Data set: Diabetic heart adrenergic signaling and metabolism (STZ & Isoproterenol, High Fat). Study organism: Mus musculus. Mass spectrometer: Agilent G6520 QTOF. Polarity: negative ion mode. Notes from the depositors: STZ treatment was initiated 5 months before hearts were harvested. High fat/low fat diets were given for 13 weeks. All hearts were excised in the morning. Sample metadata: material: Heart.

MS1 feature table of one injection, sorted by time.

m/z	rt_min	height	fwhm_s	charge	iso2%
248.049	15.26	9.3e2	14	-	-
317.102	15.26	7.2e2	7	-	-
263.010	15.28	1.2e3	34	-	-
402.139	15.28	8.6e2	27	-	-
290.909	15.29	1.1e3	20	-	-
365.230	15.29	9.9e2	23	-	-
293.894	15.29	6.9e2	15	-	-
116.964	15.31	1.2e3	37	-	-
255.824	15.31	8.3e2	12	-	-
431.276	15.31	6.9e2	25	-	-
289.910	15.33	9.7e2	12	-	-
607.375	15.33	8.1e2	11	-	-
416.272	15.34	1.4e3	206	1	-
391.253	15.34	7.1e2	12	-	-
312.910	15.36	8.2e2	25	-	-
304.171	15.36	7.5e2	10	-	-
403.002	15.36	7.5e2	68	-	-
304.066	15.36	7.3e2	61	-	-
661.374	15.36	7.3e2	23	-	-
443.143	15.36	7.2e2	14	-	-
176.902	15.38	9.4e2	6	-	-
172.832	15.38	9.3e2	40	-	-
474.261	15.38	8.5e2	10	-	-
257.932	15.39	1.1e3	29	-	-
341.034	15.39	8.8e2	40	-	-
472.255	15.41	9.7e2	41	-	-
446.246	15.41	9.6e2	5	-	-
485.273	15.41	8.1e2	12	-	-
499.280	15.41	8.0e2	10	-	-
471.260	15.41	7.6e2	8	-	-
519.275	15.41	7.4e2	11	-	-
476.327	15.43	1.4e3	17	-	-
517.278	15.43	1.3e3	10	-	-
442.140	15.43	1.0e3	4	-	-
460.229	15.43	9.3e2	11	-	-
318.149	15.43	7.8e2	25	-	-
504.296	15.44	1.2e3	41	-	-
502.274	15.44	1.0e3	7	-	-
294.890	15.44	8.1e2	16	-	-
132.870	15.44	7.7e2	46	-	-
516.301	15.44	6.9e2	5	-	-
326.030	15.46	1.4e3	45	-	-
278.158	15.46	1.1e3	17	-	-
531.300	15.46	8.6e2	12	-	-
486.256	15.46	8.5e2	22	-	-
420.248	15.46	7.2e2	9	-	-
607.382	15.48	9.0e2	34	-	-
257.817	15.48	7.5e2	6	-	-
291.099	15.48	7.2e2	11	-	-
511.311	15.48	7.1e2	15	-	-
250.984	15.49	1.5e3	75	-	-
475.298	15.49	1.3e3	61	-	-
477.273	15.49	1.3e3	6	-	-
404.233	15.49	9.6e2	22	-	-
188.941	15.49	7.3e2	75	-	-
120.038	15.49	6.8e2	39	-	-
673.362	15.51	1.4e3	55	-	-
116.961	15.51	1.1e3	13	-	-
290.907	15.51	7.9e2	15	-	-
328.961	15.51	7.5e2	101	-	-
423.276	15.53	1.2e3	99	-	-
475.294	15.53	1.1e3	9	-	-
531.293	15.53	9.3e2	6	-	-
436.280	15.53	7.2e2	13	-	-
470.261	15.54	1.4e3	11	-	-
289.911	15.54	1.1e3	102	-	-
331.106	15.54	9.8e2	41	-	-
316.065	15.54	8.7e2	108	-	-
290.072	15.54	7.0e2	19	-	-
401.198	15.54	6.9e2	31	-	-
253.014	15.56	9.2e2	11	-	-
431.177	15.56	7.9e2	11	-	-
321.200	15.56	7.5e2	7	-	-
419.273	15.58	1.2e3	13	-	-
116.931	15.58	8.7e2	12	-	-
176.898	15.58	8.6e2	18	-	-
390.133	15.58	8.0e2	24	-	-
346.098	15.58	7.3e2	13	-	-
248.974	15.59	9.5e2	43	-	-
406.248	15.59	8.0e2	13	-	-
450.311	15.61	1.5e3	22	1	-
517.284	15.61	1.4e3	38	1	-
477.290	15.61	1.0e3	5	-	-
514.296	15.61	8.0e2	10	-	-
138.942	15.61	7.9e2	64	-	-
403.005	15.61	7.6e2	4	-	-
432.269	15.63	1.1e3	46	-	-
195.908	15.63	7.8e2	26	-	-
458.229	15.63	7.2e2	18	-	-
448.277	15.64	1.1e3	38	-	-
474.268	15.64	9.0e2	22	-	-
532.312	15.64	8.0e2	15	-	-
326.029	15.66	1.1e3	34	-	-
290.912	15.66	8.8e2	6	-	-
486.263	15.66	7.6e2	9	-	-
475.306	15.67	1.1e3	5	-	-
443.132	15.67	9.2e2	13	-	-
516.289	15.69	8.0e2	7	-	-
402.144	15.69	7.2e2	9	-	-
402.999	15.69	7.1e2	20	-	-
446.251	15.71	1.0e3	18	-	-
445.267	15.71	8.1e2	10	-	-
476.338	15.72	1.4e3	13	-	-
471.268	15.72	8.4e2	15	-	-
391.242	15.72	7.1e2	4	-	-
450.317	15.74	1.1e3	5	-	-
278.159	15.74	1.1e3	12	-	-
464.280	15.74	7.7e2	30	-	-
545.298	15.74	6.9e2	19	-	-
513.297	15.76	1.4e3	35	-	-
591.334	15.76	7.0e2	8	-	-
490.289	15.77	1.3e3	26	-	-
505.279	15.77	1.3e3	25	-	-
312.906	15.77	1.1e3	52	-	-
177.040	15.77	1.0e3	15	-	-
663.362	15.77	7.3e2	27	-	-
311.907	15.77	7.2e2	36	-	-
491.270	15.79	1.3e3	13	-	-
283.266	15.79	8.6e2	57	-	-
517.281	15.81	1.3e3	17	-	-
499.278	15.81	8.7e2	32	-	-
465.258	15.82	8.3e2	14	-	-
257.819	15.82	7.3e2	6	-	-
472.250	15.84	1.1e3	28	-	-
288.073	15.86	7.2e2	9	-	-
505.287	15.87	1.2e3	9	-	-
233.046	15.87	1.0e3	5	-	-
475.292	15.87	9.8e2	7	-	-
196.996	15.87	9.0e2	35	-	-
259.924	15.87	8.4e2	32	-	-
250.981	15.89	1.4e3	9	-	-
270.910	15.89	1.0e3	7	-	-
257.928	15.89	9.7e2	30	-	-
317.098	15.89	8.8e2	48	-	-
299.823	15.89	8.3e2	42	-	-
290.910	15.89	8.1e2	7	-	-
389.127	15.89	7.8e2	28	-	-
291.104	15.91	8.3e2	23	-	-
391.258	15.91	7.4e2	13	-	-
431.176	15.91	7.0e2	10	-	-
470.257	15.92	1.4e3	20	-	-
418.233	15.92	1.1e3	6	-	-
432.268	15.92	9.6e2	4	-	-
141.015	15.92	7.1e2	12	-	-
491.268	15.94	1.6e3	77	-	-
472.255	15.94	9.6e2	7	-	-
256.959	15.94	8.3e2	10	-	-
211.080	15.96	1.2e3	69	-	-
448.278	15.96	1.2e3	14	-	-
329.095	15.96	9.3e2	64	-	-
459.305	15.97	1.2e3	33	-	-
532.316	15.97	9.0e2	13	-	-
431.281	15.97	7.2e2	26	-	-
146.029	15.97	6.9e2	16	-	-
249.037	15.99	1.4e3	15	-	-
270.901	15.99	8.6e2	10	-	-
637.354	16.01	1.1e3	10	1	-
341.035	16.01	9.8e2	37	-	-
404.234	16.01	9.7e2	60	-	-
582.372	16.01	9.2e2	46	-	-
446.233	16.01	8.6e2	6	-	-
255.823	16.01	7.0e2	52	-	-
195.905	16.01	7.0e2	11	-	-
529.291	16.02	1.1e3	36	-	-
293.893	16.02	1.0e3	48	-	-
516.299	16.02	9.0e2	6	-	-
304.172	16.02	7.9e2	59	-	-
388.135	16.04	1.4e3	173	-	-
263.009	16.04	1.3e3	28	-	-
475.289	16.04	1.1e3	10	-	-
544.304	16.04	7.3e2	14	-	-
366.888	16.06	1.4e3	81	-	-
637.348	16.06	9.3e2	30	-	-
502.267	16.06	8.6e2	67	-	-
196.995	16.06	8.4e2	28	-	-
514.290	16.06	7.3e2	24	-	-
431.177	16.06	6.9e2	8	-	-
219.846	16.06	6.9e2	40	-	-
170.835	16.07	9.9e2	66	-	-
603.963	16.07	8.0e2	122	-	-
486.253	16.09	9.7e2	26	-	-
418.236	16.09	9.1e2	9	-	-
257.928	16.11	9.0e2	16	-	-
248.978	16.11	8.8e2	6	-	-
465.249	16.11	8.8e2	17	-	-
959.974	16.12	1.4e3	329	-	-
938.998	16.12	8.5e2	186	-	-
391.257	16.12	8.2e2	7	-	-
464.279	16.12	7.8e2	15	-	-
116.963	16.14	9.9e2	9	-	-
517.289	16.17	1.6e3	10	1	-
441.134	16.17	1.5e3	35	-	-
661.376	16.17	8.9e2	27	-	-
346.097	16.17	7.0e2	11	-	-
419.277	16.19	1.0e3	15	-	-
276.051	16.21	1.2e3	68	-	-
505.274	16.21	1.0e3	13	-	-
248.975	16.21	9.4e2	33	-	-
116.930	16.21	8.3e2	9	-	-
138.939	16.21	7.4e2	10	-	-
